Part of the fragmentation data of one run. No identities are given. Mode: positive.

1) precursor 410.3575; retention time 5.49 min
109.1000: 51;
121.1010: 42;
163.1068: 46;
167.1754: 56;
228.0625: 47;
238.2168: 62;
267.1982: 52;
281.1219: 48;
304.0118: 42;
310.2790: 46;
325.2050: 47;
331.2329: 52;
333.3188: 54;
341.0546: 58;
357.1196: 54;
375.0866: 58;
376.3230: 100;
385.1313: 56;
399.2076: 82;
400.2022: 58;
408.1959: 51;
408.3005: 45

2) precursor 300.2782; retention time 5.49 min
97.1104: 50;
99.9031: 38;
173.0541: 31;
179.1808: 45;
195.8402: 19;
206.1084: 57;
239.1022: 37;
252.2641: 31;
253.2638: 29;
254.1196: 41;
257.2502: 45;
258.2508: 22;
269.0589: 36;
276.2617: 17;
282.2141: 32;
282.2794: 100;
283.2815: 30

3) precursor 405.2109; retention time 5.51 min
171.1248: 42;
201.0712: 45;
221.0843: 35;
231.0020: 48;
251.1179: 100;
275.0753: 69;
289.1359: 65;
311.1207: 68;
337.1005: 53;
346.1486: 56;
346.2115: 58;
357.0893: 50;
358.1957: 52;
362.0855: 52;
365.1745: 56;
365.2087: 37;
366.1944: 50;
386.3348: 97;
394.0315: 87;
403.0855: 74;
403.1574: 63;
403.2501: 60

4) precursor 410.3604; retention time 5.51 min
120.9870: 79;
146.0223: 71;
181.0851: 52;
209.1564: 73;
217.1928: 62;
233.9756: 100;
234.9201: 68;
239.2282: 70;
252.9502: 73;
257.0496: 49;
309.2001: 62;
311.0681: 78;
321.3156: 49;
350.2332: 62;
353.1351: 63;
358.8212: 70;
364.1750: 67;
369.1975: 71;
373.2310: 70;
397.2813: 51;
405.2419: 63;
408.2990: 78

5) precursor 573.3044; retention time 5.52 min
124.0798: 46;
172.1024: 41;
185.8940: 49;
197.1233: 42;
228.1315: 41;
256.2685: 45;
257.1389: 37;
279.1799: 40;
337.1039: 100;
370.2881: 47;
383.2081: 48;
403.2493: 39;
410.2609: 38;
485.1893: 42;
509.9346: 43;
526.5112: 98;
534.3198: 44;
546.5328: 47;
547.2216: 38;
563.8865: 46;
569.3293: 45;
571.3148: 43

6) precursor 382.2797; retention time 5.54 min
98.0145: 38;
145.9647: 38;
149.0608: 61;
177.1302: 44;
237.1153: 38;
242.9361: 38;
246.9569: 39;
264.9551: 42;
282.2756: 39;
297.1530: 41;
301.2147: 47;
317.1911: 38;
323.2878: 51;
326.1818: 41;
334.0857: 49;
343.1415: 39;
343.2152: 45;
363.2129: 38;
365.2458: 44;
365.3230: 49;
366.2631: 48;
380.2900: 100

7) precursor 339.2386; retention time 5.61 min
98.9902: 13;
133.1004: 10;
135.1377: 15;
146.0248: 15;
169.1624: 15;
249.1100: 15;
265.1559: 15;
270.2515: 11;
275.2008: 14;
287.2306: 10;
298.2620: 15;
299.0495: 15;
299.1656: 50;
299.7317: 12;
300.1710: 12;
317.1627: 27;
317.2336: 13;
324.3047: 13;
329.1102: 13;
337.0567: 15;
337.1043: 100;
337.2248: 15

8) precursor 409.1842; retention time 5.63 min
97.0711: 86;
163.0331: 48;
165.0926: 64;
171.1014: 48;
180.1464: 56;
205.1182: 57;
209.0472: 40;
277.1422: 52;
282.2007: 43;
288.0508: 55;
311.1279: 84;
321.1980: 68;
324.2367: 70;
346.1710: 60;
390.9565: 70;
392.2009: 56;
393.2600: 42;
402.3629: 79;
407.1592: 40;
407.2436: 100;
407.2713: 52;
407.3239: 61

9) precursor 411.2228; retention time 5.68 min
115.0425: 100;
135.1170: 62;
157.0816: 64;
166.1144: 53;
166.8282: 59;
282.2809: 61;
301.7711: 72;
311.1174: 51;
323.1555: 55;
335.1706: 57;
349.1060: 50;
356.2664: 69;
361.1889: 65;
365.1938: 74;
371.3000: 68;
371.3652: 46;
383.2123: 74;
392.2483: 49;
402.1993: 76;
405.1981: 77;
409.2057: 49;
409.2898: 61

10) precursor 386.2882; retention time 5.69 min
95.0855: 59;
188.0028: 52;
205.1012: 57;
208.1390: 52;
237.1522: 50;
282.2778: 67;
282.3244: 65;
283.2811: 49;
284.2872: 51;
323.1483: 49;
324.2941: 49;
326.3114: 100;
327.2466: 57;
340.1672: 65;
340.6578: 53;
342.1286: 65;
343.1387: 52;
346.1229: 56;
357.1911: 69;
369.1289: 52;
379.6871: 55;
384.1915: 55

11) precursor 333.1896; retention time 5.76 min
137.0087: 43;
183.0263: 37;
198.9772: 53;
239.0189: 61;
269.9473: 52;
271.1584: 43;
274.0003: 36;
279.1599: 71;
281.2452: 64;
295.1904: 63;
313.1493: 84;
313.2408: 36;
313.2690: 36;
314.2525: 37;
315.1915: 100;
323.1123: 51;
327.7144: 55;
330.7367: 53;
331.0950: 45;
331.2218: 40;
331.2827: 75;
331.3449: 48

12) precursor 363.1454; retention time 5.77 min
105.9183: 73;
111.1108: 71;
139.0755: 58;
149.0971: 75;
172.8943: 61;
182.9913: 78;
227.0177: 49;
228.2156: 93;
231.0624: 70;
243.2834: 49;
250.0782: 83;
269.0847: 100;
301.0521: 53;
317.2121: 54;
319.2142: 97;
319.6731: 63;
324.2973: 97;
329.0306: 66;
329.1606: 66;
336.9505: 59;
361.2326: 98;
361.3436: 51

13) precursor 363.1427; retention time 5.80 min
98.9843: 100;
104.9111: 35;
176.0012: 85;
184.9375: 48;
203.0741: 67;
239.1237: 74;
243.2123: 48;
247.1196: 46;
249.1384: 52;
250.1036: 85;
279.0338: 65;
306.0799: 87;
321.6690: 24;
322.1082: 100;
323.2306: 67;
324.1830: 59;
325.1152: 33;
325.1547: 61;
332.6832: 96;
354.7768: 59;
361.0603: 78;
361.2333: 50

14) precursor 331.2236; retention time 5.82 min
102.0608: 23;
135.0869: 14;
150.9351: 21;
151.0940: 19;
155.1100: 14;
167.1034: 14;
217.1665: 19;
230.9900: 12;
237.2104: 5;
239.1576: 15;
271.2025: 100;
272.2017: 13;
273.2073: 13;
283.2648: 9;
284.1430: 16;
289.1801: 19;
293.1871: 18;
316.2102: 13;
329.1176: 9;
329.1461: 12;
329.1585: 11;
331.2211: 16

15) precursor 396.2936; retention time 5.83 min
89.0561: 39;
126.9581: 40;
192.8082: 45;
214.0778: 53;
220.9720: 48;
260.9055: 37;
274.9402: 67;
281.2539: 44;
282.1606: 38;
335.2617: 38;
336.1842: 42;
336.2960: 100;
337.2913: 36;
349.1915: 41;
351.1875: 46;
351.7098: 46;
355.1705: 35;
357.1434: 84;
366.1299: 61;
390.1621: 39;
394.2688: 39;
394.3202: 36

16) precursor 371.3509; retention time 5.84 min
135.0036: 20;
135.0822: 18;
173.0985: 19;
186.1926: 16;
196.1717: 18;
239.2467: 18;
274.2871: 16;
277.2117: 19;
279.1367: 22;
282.2809: 100;
283.2792: 41;
293.1767: 17;
301.1525: 18;
303.1414: 17;
310.9032: 15;
319.1149: 19;
324.2760: 15;
326.0955: 19;
346.2190: 15;
352.2436: 20;
369.2709: 17;
369.3334: 19

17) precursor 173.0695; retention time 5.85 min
127.0612: 100;
133.0821: 87;
143.1486: 78

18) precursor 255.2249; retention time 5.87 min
91.9067: 67;
97.1045: 75;
111.0857: 52;
141.0917: 45;
149.1361: 64;
154.1745: 43;
163.1474: 39;
167.8579: 80;
185.1080: 64;
185.1568: 48;
195.1001: 67;
199.1598: 43;
205.0669: 62;
219.2182: 68;
221.1731: 57;
235.9156: 32;
237.2256: 100;
239.1882: 42;
253.1086: 75;
253.1498: 97

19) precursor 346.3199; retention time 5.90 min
149.1312: 17;
150.8616: 12;
169.1986: 13;
171.0050: 13;
198.9548: 18;
209.9400: 18;
255.2258: 16;
261.1465: 17;
289.1054: 18;
289.1476: 15;
290.1485: 16;
299.1458: 13;
299.3214: 12;
300.2896: 13;
310.3089: 40;
311.3136: 17;
317.3115: 16;
328.3190: 100;
329.1751: 12;
329.3252: 40;
344.3180: 22;
344.7172: 19

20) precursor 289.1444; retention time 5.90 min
106.9777: 55;
115.0510: 42;
115.0766: 32;
116.1057: 38;
128.1087: 35;
140.1101: 42;
142.9986: 30;
149.0607: 35;
168.9321: 42;
189.0191: 41;
194.1117: 33;
197.0478: 40;
212.2327: 12;
215.0571: 44;
220.9422: 48;
233.0887: 100;
273.1808: 31;
273.2120: 33;
273.7155: 4;
287.1272: 33;
287.1935: 89

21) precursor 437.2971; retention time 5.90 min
107.0560: 56;
107.0848: 45;
143.0795: 52;
153.0892: 60;
167.0181: 54;
171.0779: 60;
219.1769: 46;
255.1928: 65;
273.2433: 48;
287.0889: 62;
329.1823: 60;
354.1583: 71;
357.1547: 100;
358.1430: 54;
360.7236: 56;
371.1387: 63;
375.2502: 76;
414.8404: 48;
418.1992: 59;
419.2661: 49;
435.3207: 52;
435.3581: 50

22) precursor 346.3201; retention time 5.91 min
112.1242: 43;
112.9200: 46;
153.0276: 39;
154.1152: 34;
210.1332: 29;
210.1880: 29;
251.1239: 36;
267.1623: 36;
272.1687: 29;
273.1841: 29;
280.2982: 31;
296.8133: 36;
298.3066: 32;
304.1088: 37;
311.3138: 52;
322.8834: 44;
328.1938: 39;
328.3209: 100;
329.3176: 53;
343.7683: 30;
344.3199: 76;
344.3478: 33

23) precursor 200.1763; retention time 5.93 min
119.0772: 66;
128.1061: 83;
129.9918: 75;
130.0735: 76;
130.9989: 73;
138.9700: 80;
142.1194: 83;
143.1223: 61;
151.0083: 20;
156.0854: 66;
168.0022: 100;
183.1798: 54;
198.1308: 78

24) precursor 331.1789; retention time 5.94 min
109.8934: 14;
151.1160: 47;
162.1931: 35;
175.1073: 52;
184.9375: 65;
201.1785: 9;
212.0908: 55;
253.2123: 88;
254.2211: 39;
271.2000: 71;
273.1809: 45;
276.1756: 60;
285.0460: 66;
287.0620: 64;
289.1571: 78;
290.0266: 32;
290.1554: 49;
291.9548: 48;
313.1877: 100;
314.1856: 65;
329.1897: 39

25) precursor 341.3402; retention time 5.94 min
123.8893: 41;
142.9344: 26;
149.8441: 25;
178.1434: 25;
185.8669: 26;
191.1868: 27;
211.1413: 34;
212.1198: 27;
219.0709: 26;
224.1396: 22;
234.8318: 36;
273.1710: 41;
282.2775: 22;
295.1906: 22;
295.9056: 36;
296.2940: 100;
297.2947: 62;
308.2596: 34;
325.1403: 24;
333.2060: 27;
339.2560: 57;
339.2890: 25

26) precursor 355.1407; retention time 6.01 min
111.9704: 16;
141.0231: 26;
142.9367: 19;
166.0271: 18;
171.0311: 20;
184.9888: 20;
215.9189: 18;
268.2661: 16;
269.2474: 100;
280.0883: 21;
296.2935: 67;
309.9669: 18;
313.1458: 17;
313.1858: 76;
314.1879: 25;
321.3262: 16;
331.1422: 16;
331.1970: 18;
332.2054: 17;
339.3501: 26;
352.1277: 21;
353.3024: 46

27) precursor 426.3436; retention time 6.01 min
95.0873: 69;
109.1020: 69;
115.0382: 81;
140.9830: 68;
145.1004: 68;
179.0103: 68;
253.2116: 85;
275.9109: 68;
282.2807: 100;
289.1900: 68;
303.2245: 68;
307.2635: 69;
308.2525: 98;
308.2875: 63;
350.7026: 95;
353.2787: 68;
359.1492: 63;
360.2135: 92;
380.1600: 64;
380.2764: 85;
384.1904: 68;
424.3463: 66

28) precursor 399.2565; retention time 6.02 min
123.1152: 15;
125.0637: 22;
136.1180: 12;
193.1204: 14;
241.8268: 14;
281.2461: 31;
286.3206: 11;
293.1937: 15;
296.2935: 100;
297.2968: 34;
298.2962: 12;
302.9369: 18;
310.2543: 11;
327.1347: 12;
337.1771: 11;
341.0685: 14;
357.1495: 50;
358.1505: 13;
359.1593: 14;
359.1944: 13;
361.6880: 14;
397.3451: 12

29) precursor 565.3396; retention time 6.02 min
124.0820: 36;
134.0917: 38;
146.0969: 46;
155.0975: 30;
175.0940: 27;
177.1141: 34;
243.1376: 30;
253.2161: 35;
254.2368: 28;
261.1432: 30;
265.0133: 28;
276.1589: 38;
331.1783: 32;
336.0344: 38;
351.1201: 28;
428.7769: 37;
430.1873: 28;
476.2318: 30;
530.2885: 34;
562.3567: 31;
563.3230: 28;
565.3330: 100

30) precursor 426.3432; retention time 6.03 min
95.0893: 46;
96.8771: 50;
162.0030: 57;
237.1826: 74;
237.2255: 47;
253.2161: 46;
257.1197: 46;
263.0860: 49;
273.9180: 58;
282.2840: 42;
307.2638: 87;
308.2924: 60;
322.3062: 100;
332.2258: 57;
335.1740: 43;
335.4072: 51;
363.7004: 51;
370.1578: 52;
375.2636: 53;
389.1758: 45;
419.7347: 50;
424.7963: 50

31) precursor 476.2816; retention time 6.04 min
113.0998: 61;
168.1131: 53;
179.9620: 54;
281.2518: 100;
289.1663: 66;
317.2086: 54;
369.1401: 60;
384.6781: 57;
395.2230: 60;
406.2158: 58;
409.7772: 62;
410.1609: 88;
429.2262: 61;
432.1998: 54;
434.3787: 56;
439.2407: 56;
440.3132: 61;
443.8153: 69;
455.3003: 58;
473.3011: 63;
473.3655: 59;
474.3098: 88

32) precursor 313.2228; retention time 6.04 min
91.0388: 71;
106.0904: 91;
107.0518: 78;
145.1075: 72;
154.0287: 29;
154.1349: 86;
169.1054: 40;
178.1619: 66;
183.0398: 55;
205.1893: 34;
209.1535: 76;
212.9842: 90;
217.7738: 38;
232.2254: 83;
245.3021: 31;
268.1161: 100;
273.1742: 88;
296.2958: 59;
311.1066: 14;
311.1651: 83;
311.2049: 81

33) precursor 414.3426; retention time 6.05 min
107.0848: 38;
109.1041: 44;
111.0688: 43;
143.0699: 44;
165.9835: 46;
168.0048: 38;
172.1024: 43;
219.1180: 40;
227.1377: 45;
227.2037: 41;
246.9818: 51;
268.0738: 43;
295.2644: 99;
296.2718: 100;
303.2210: 40;
310.2963: 42;
324.7240: 41;
354.2632: 49;
357.1456: 50;
362.6878: 44;
371.1578: 40;
380.2841: 42

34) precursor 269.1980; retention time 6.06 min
130.0644: 69;
131.1036: 60;
135.0035: 81;
135.9346: 33;
166.0604: 24;
166.0938: 86;
166.1297: 71;
170.0876: 74;
185.0998: 88;
204.9500: 100;
207.2383: 41;
217.1927: 81;
220.8535: 69;
228.1225: 65;
229.2088: 55;
240.1586: 84;
249.1162: 64;
251.8531: 31;
252.2386: 12;
253.2225: 72;
260.1216: 31;
267.1576: 76

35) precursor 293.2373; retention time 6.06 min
102.0949: 5;
124.0509: 6;
140.1066: 6;
143.1247: 5;
147.1016: 4;
158.1158: 8;
160.1339: 100;
161.1378: 6;
162.1423: 7;
169.0226: 5;
187.1115: 5;
211.9429: 6;
232.1648: 7;
254.1639: 5;
273.1380: 6;
273.1841: 8;
273.2151: 7;
283.7906: 6;
291.1867: 4;
291.2240: 5

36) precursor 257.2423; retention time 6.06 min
129.0903: 82;
157.1289: 53;
167.0106: 82;
177.0030: 56;
178.7840: 98;
179.0369: 64;
189.1504: 71;
194.8971: 98;
209.9198: 75;
212.2356: 85;
224.9924: 64;
227.1407: 89;
229.1546: 62;
234.8439: 47;
236.9681: 100;
237.1183: 71;
237.2205: 65;
240.1956: 58;
241.2454: 100;
255.1992: 73

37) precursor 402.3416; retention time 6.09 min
102.0889: 12;
163.0762: 11;
203.8035: 9;
268.2629: 8;
282.1671: 9;
283.2650: 100;
283.3116: 10;
284.2676: 23;
285.2538: 9;
297.3066: 17;
319.1113: 9;
325.1510: 15;
341.2750: 9;
342.1522: 13;
365.2811: 11;
370.3533: 11;
372.2399: 11;
384.1866: 11;
385.2271: 11;
395.3046: 12;
400.0548: 11;
400.3464: 20

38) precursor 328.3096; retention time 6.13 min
103.0542: 11;
141.1673: 13;
145.1051: 13;
169.1286: 12;
187.1631: 12;
197.8810: 11;
225.8139: 13;
267.2645: 11;
271.1485: 12;
273.1905: 11;
276.2845: 11;
281.0048: 15;
281.3125: 11;
285.2780: 26;
290.1958: 12;
292.3116: 11;
297.3345: 12;
308.2209: 11;
310.3104: 100;
311.3107: 35;
325.3266: 14;
326.1347: 11

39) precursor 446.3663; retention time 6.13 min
105.0659: 32;
115.0723: 25;
121.1030: 31;
163.1091: 30;
195.0332: 40;
237.0140: 40;
263.0923: 33;
265.1039: 32;
283.2647: 83;
284.2677: 28;
295.2313: 43;
349.1985: 38;
355.1475: 40;
357.1436: 100;
360.0245: 25;
362.1686: 33;
372.9733: 31;
383.6677: 27;
425.2238: 34;
427.1424: 35;
442.1983: 32;
444.3672: 45

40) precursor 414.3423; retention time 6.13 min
162.0941: 59;
168.8389: 51;
175.1519: 55;
182.9670: 38;
200.1409: 44;
208.9003: 52;
225.8737: 58;
271.1616: 41;
281.2484: 44;
282.2806: 40;
293.2242: 44;
295.2690: 88;
306.1848: 51;
321.0764: 45;
321.2512: 66;
325.3230: 41;
333.1404: 55;
357.1431: 100;
386.2799: 42;
411.3779: 38;
412.3394: 60;
412.6624: 38

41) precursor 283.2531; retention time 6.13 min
111.1129: 55;
117.0941: 68;
136.9294: 62;
139.1107: 77;
156.0829: 65;
184.1020: 75;
189.0190: 72;
193.9952: 93;
198.2087: 87;
201.1134: 77;
203.1902: 53;
235.2099: 65;
236.1386: 78;
239.2404: 70;
245.2148: 68;
247.2414: 67;
253.2572: 60;
262.9794: 58;
263.2376: 73;
265.2562: 100;
281.2083: 57;
281.2451: 77

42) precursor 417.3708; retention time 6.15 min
121.0133: 27;
133.0797: 22;
137.1019: 26;
154.0954: 25;
223.1336: 19;
275.0522: 19;
276.2582: 19;
282.2738: 18;
295.2651: 43;
297.0431: 22;
299.1596: 24;
325.1581: 19;
330.1941: 20;
333.1333: 19;
341.2786: 23;
367.1203: 26;
397.1345: 19;
397.3210: 22;
401.3175: 23;
414.3545: 85;
414.4271: 22;
415.3611: 100

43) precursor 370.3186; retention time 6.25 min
119.8951: 23;
210.2545: 25;
225.1746: 21;
243.0881: 21;
259.7720: 22;
264.8547: 20;
276.0830: 22;
283.2633: 100;
283.3004: 22;
284.2658: 26;
300.8452: 22;
309.2737: 32;
310.3101: 64;
311.2156: 22;
311.3142: 30;
322.1974: 21;
325.1726: 22;
327.1962: 32;
328.2047: 22;
357.1721: 20;
368.1419: 32;
368.3302: 30

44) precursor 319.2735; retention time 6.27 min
107.0766: 23;
123.0733: 11;
127.1510: 16;
133.0847: 29;
150.8324: 15;
151.0958: 48;
160.1316: 11;
169.1961: 23;
181.0611: 17;
245.0623: 10;
264.1654: 22;
299.0806: 13;
301.8678: 6;
309.2388: 15;
317.2087: 100

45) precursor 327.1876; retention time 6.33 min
91.0548: 63;
93.0818: 66;
97.0769: 49;
115.0531: 51;
119.0815: 61;
145.1027: 66;
151.1526: 64;
158.0632: 64;
159.0178: 52;
171.0128: 55;
219.2033: 55;
258.1993: 75;
265.7978: 49;
275.8844: 51;
282.2606: 54;
283.2611: 59;
283.2879: 74;
285.2701: 56;
286.2902: 100;
295.2211: 49;
320.7342: 60;
325.3302: 90

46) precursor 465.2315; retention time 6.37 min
127.0276: 9;
131.0035: 8;
146.0898: 10;
172.9494: 8;
188.1010: 9;
215.1915: 9;
229.1548: 11;
306.9404: 9;
319.1577: 12;
327.2141: 8;
371.1617: 8;
373.2120: 9;
383.1616: 9;
385.2904: 100;
386.2946: 27;
387.3018: 8;
402.2072: 11;
406.1677: 8;
419.2093: 9;
425.1877: 13;
427.3167: 9;
442.1821: 8

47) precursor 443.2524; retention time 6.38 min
134.0849: 10;
155.0951: 15;
177.1091: 12;
195.1251: 15;
196.1300: 13;
240.9798: 10;
248.9280: 10;
257.2427: 12;
295.1872: 12;
337.2066: 12;
339.1572: 13;
362.2107: 10;
363.3097: 100;
364.3172: 34;
365.2660: 13;
365.3085: 11;
381.1772: 13;
399.3110: 10;
440.2676: 12;
441.2912: 11;
441.3414: 12;
443.2581: 12

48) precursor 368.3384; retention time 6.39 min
159.0106: 16;
173.0082: 13;
179.1436: 13;
213.0513: 16;
225.0135: 16;
244.1537: 17;
255.0024: 14;
268.2671: 18;
277.2152: 16;
283.2677: 19;
295.7621: 20;
309.2775: 13;
314.1824: 17;
315.3121: 18;
325.1549: 21;
327.2012: 100;
328.2052: 44;
329.1851: 17;
345.2083: 42;
346.2230: 13;
350.3342: 14;
366.1350: 14

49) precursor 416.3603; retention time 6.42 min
95.0875: 7;
132.1037: 5;
149.1362: 6;
177.1622: 6;
201.0545: 7;
221.1940: 6;
226.1942: 7;
272.1132: 6;
297.2796: 100;
298.2838: 23;
299.2979: 6;
301.1332: 5;
323.6710: 6;
328.1798: 5;
333.1466: 6;
351.1449: 5;
368.1892: 6;
369.1532: 16;
380.2420: 6;
395.7126: 7;
398.4011: 8;
414.3603: 9

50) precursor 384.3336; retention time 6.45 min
97.0633: 13;
107.0869: 11;
109.8559: 14;
111.0522: 11;
113.0724: 9;
131.0809: 11;
137.9538: 12;
181.1548: 10;
246.2101: 11;
272.0769: 14;
280.9918: 11;
282.2791: 24;
283.2614: 100;
284.2710: 33;
341.1244: 9;
343.3364: 20;
344.3296: 10;
347.2159: 10;
368.2539: 12;
369.3145: 9;
376.2631: 15;
381.6828: 10

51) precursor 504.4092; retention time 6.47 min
95.0873: 25;
121.1009: 26;
122.0994: 27;
126.1029: 29;
152.9981: 24;
164.1198: 24;
185.7800: 26;
232.1259: 42;
242.0745: 27;
245.1401: 24;
294.8282: 25;
311.2961: 100;
312.2982: 59;
314.2737: 23;
319.2250: 23;
331.7762: 23;
377.2401: 24;
389.2191: 29;
407.3477: 29;
430.3938: 26;
440.1546: 33;
495.8951: 34

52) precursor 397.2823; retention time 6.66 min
100.0464: 20;
131.0012: 27;
133.0913: 20;
138.9067: 19;
163.9032: 23;
183.0992: 21;
209.1249: 31;
271.1537: 62;
272.1594: 69;
293.7564: 19;
296.3003: 22;
309.2802: 100;
310.2866: 25;
319.2892: 26;
337.0568: 25;
341.0399: 22;
356.8977: 28;
357.1572: 24;
380.1913: 20;
394.3438: 26;
395.1900: 22;
395.3380: 19

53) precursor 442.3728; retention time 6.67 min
95.0874: 24;
107.0849: 32;
121.0616: 24;
127.0770: 26;
133.0837: 48;
159.1234: 25;
195.1252: 29;
209.1183: 30;
254.1324: 37;
271.7357: 26;
284.9218: 30;
309.2768: 100;
310.2806: 35;
310.3141: 40;
315.1771: 56;
316.2067: 32;
351.2057: 26;
368.1203: 25;
396.0133: 24;
402.1873: 32;
407.2999: 25;
439.3625: 28

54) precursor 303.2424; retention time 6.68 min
95.0835: 39;
109.1000: 46;
111.1156: 76;
112.9201: 36;
125.1284: 31;
151.0182: 25;
184.1266: 44;
193.1945: 42;
211.0228: 28;
211.2048: 97;
222.8634: 31;
229.2150: 29;
229.9327: 41;
230.2164: 34;
250.2201: 40;
276.6985: 57;
283.1677: 52;
285.2379: 100;
286.2461: 55;
286.2805: 23;
290.1589: 30

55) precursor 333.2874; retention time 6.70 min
107.0375: 38;
151.1038: 33;
176.0672: 52;
222.1895: 63;
223.1516: 9;
240.9984: 53;
264.9617: 15;
293.1717: 74;
300.3727: 46;
325.1763: 28;
331.2151: 100

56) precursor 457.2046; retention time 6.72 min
95.0835: 76;
123.1130: 74;
133.0859: 100;
146.0970: 55;
173.1273: 64;
177.1136: 68;
195.1208: 57;
199.1233: 69;
216.8264: 54;
232.1316: 62;
273.2664: 61;
294.0736: 59;
325.1690: 53;
340.7238: 58;
351.1874: 55;
353.2790: 57;
365.2165: 61;
378.3271: 61;
389.2074: 59;
397.1749: 62;
434.7108: 61;
438.3156: 61

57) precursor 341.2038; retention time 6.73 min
91.0522: 62;
157.0866: 76;
159.1134: 83;
161.1178: 72;
167.0365: 66;
222.0648: 67;
234.1370: 90;
241.1590: 62;
280.2384: 50;
283.2580: 100;
284.8344: 19;
289.9589: 71;
323.2162: 57;
339.1901: 72;
339.3294: 28

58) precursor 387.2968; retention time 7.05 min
107.0683: 71;
111.1024: 56;
126.1387: 54;
131.0740: 50;
135.9137: 56;
177.1152: 94;
239.2340: 63;
257.0718: 54;
266.1678: 99;
266.2912: 49;
272.2540: 61;
305.2863: 50;
313.2725: 54;
327.2751: 58;
329.1693: 97;
330.1831: 69;
333.1840: 76;
342.2350: 82;
385.1820: 100;
385.2286: 51;
385.2955: 89;
385.3926: 56

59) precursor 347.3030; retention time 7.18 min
81.0456: 19;
111.1197: 41;
127.1466: 8;
133.0839: 32;
133.1326: 36;
151.0953: 100;
153.1040: 24;
191.0355: 28;
198.2286: 42;
241.2549: 27;
278.1171: 10;
290.3454: 11;
302.0200: 26;
326.1855: 6;
327.2530: 34;
330.0244: 22;
344.2151: 21;
345.2386: 22

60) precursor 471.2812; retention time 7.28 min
102.0687: 8;
124.0841: 5;
139.1153: 5;
139.1482: 5;
142.9366: 5;
146.0920: 5;
166.0962: 7;
177.1109: 8;
190.0985: 5;
195.0665: 6;
195.1201: 28;
196.1421: 6;
242.2508: 5;
287.0078: 5;
293.8719: 6;
391.1764: 5;
391.3413: 100;
392.3474: 25;
393.3437: 5;
393.3765: 5;
453.3658: 5;
469.3068: 6

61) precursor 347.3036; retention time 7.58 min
127.1442: 19;
133.0833: 20;
133.0991: 15;
151.0981: 100;
152.1550: 5;
158.1533: 32;
189.0519: 13;
206.8890: 23;
241.2485: 12;
286.2769: 13;
289.2171: 11;
306.1493: 20;
307.2611: 15;
317.1839: 15;
318.0989: 14;
327.2895: 9;
328.2767: 5;
345.0905: 16;
345.1533: 22;
345.2135: 32

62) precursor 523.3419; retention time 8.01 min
110.0750: 23;
225.2673: 26;
236.9409: 25;
239.1454: 27;
270.3140: 25;
283.2682: 25;
288.9434: 21;
309.2887: 25;
322.0690: 22;
323.0125: 30;
330.1728: 22;
359.2364: 25;
373.8007: 27;
378.2964: 36;
380.9757: 26;
387.7761: 27;
424.9004: 25;
437.3082: 22;
505.5050: 24;
506.2256: 22;
520.3188: 24;
521.3478: 100

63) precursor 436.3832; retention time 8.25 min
85.0826: 9;
102.8968: 14;
139.9453: 11;
152.0986: 10;
153.0930: 9;
194.9283: 8;
195.1253: 8;
195.1502: 12;
196.1244: 9;
214.1128: 8;
241.9075: 9;
263.2509: 9;
333.1625: 8;
375.3464: 33;
376.2168: 8;
376.3405: 7;
380.7153: 11;
389.1783: 8;
404.9017: 8;
419.3694: 100;
420.1796: 9;
420.3764: 22

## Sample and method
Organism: Homo sapiens
Mass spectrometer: maXis
Preparation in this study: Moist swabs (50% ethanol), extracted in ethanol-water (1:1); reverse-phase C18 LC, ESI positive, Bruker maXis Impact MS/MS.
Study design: Skin swabs from many body sites of two healthy volunteers were analysed by LC-MS/MS to map the molecular composition of the skin surface in 3D. Beauty products used by the subjects and blanks are also included.
Method: electrospray ionization (positive), C18 reverse phase, maXis Impact
Clinical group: healthy
Material: skin swab
Extract: ethanol-water (1:1)
Title: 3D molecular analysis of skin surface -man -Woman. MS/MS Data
